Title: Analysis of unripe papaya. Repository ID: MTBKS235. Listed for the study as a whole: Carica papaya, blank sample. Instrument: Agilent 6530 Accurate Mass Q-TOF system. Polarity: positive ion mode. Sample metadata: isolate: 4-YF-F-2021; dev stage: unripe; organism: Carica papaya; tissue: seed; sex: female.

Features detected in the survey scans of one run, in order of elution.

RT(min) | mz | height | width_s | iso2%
38.68 | 396.329 | 1.2e3 | 16 | -
38.69 | 172.095 | 1.5e3 | 2 | -
38.69 | 516.419 | 1.3e3 | 12 | -
38.69 | 226.178 | 2.3e3 | 51 | -
38.70 | 659.404 | 1.2e3 | 10 | -
38.70 | 427.306 | 1.2e3 | 2 | -
38.71 | 392.286 | 2.7e3 | 99 | -
38.71 | 452.334 | 1.2e3 | 3 | -
38.73 | 155.150 | 1.1e3 | 7 | -
38.73 | 447.345 | 1.3e3 | 13 | -
38.75 | 230.246 | 1.3e3 | 17 | -
38.75 | 452.329 | 1.2e3 | 1 | -
38.76 | 726.610 | 1.2e3 | 2 | -
38.79 | 244.187 | 1.6e3 | 1 | -
38.80 | 489.394 | 1.4e3 | 25 | -
38.82 | 312.359 | 1.3e3 | 30 | -
38.87 | 444.390 | 1.7e3 | 29 | -
38.87 | 659.403 | 1.5e3 | 15 | -
38.87 | 284.307 | 1.2e3 | 2 | -
38.87 | 740.629 | 1.4e3 | 3 | -
38.91 | 427.309 | 1.2e3 | 2 | -
38.92 | 449.329 | 1.5e3 | 9 | -
38.92 | 244.191 | 1.5e3 | 2 | -
38.94 | 155.150 | 1.2e3 | 3 | -
38.96 | 512.416 | 1.5e3 | 23 | -
38.97 | 244.189 | 1.6e3 | 23 | -
38.98 | 452.319 | 1.2e3 | 5 | -
38.98 | 689.500 | 1.9e3 | 6 | -
38.99 | 444.387 | 1.5e3 | 6 | -
38.99 | 155.148 | 1.2e3 | 3 | -
39.00 | 572.425 | 1.9e3 | 23 | -
39.00 | 363.254 | 1.2e3 | 4 | -
39.01 | 693.450 | 1.2e3 | 2 | -
39.02 | 158.080 | 1.2e3 | 14 | -
39.02 | 433.330 | 1.6e3 | 8 | -
39.03 | 688.498 | 3.3e3 | 8 | -
39.03 | 452.324 | 1.4e3 | 2 | -
39.05 | 449.332 | 1.5e3 | 17 | -
39.06 | 663.464 | 1.2e3 | 11 | -
39.08 | 700.566 | 1.3e3 | 14 | -
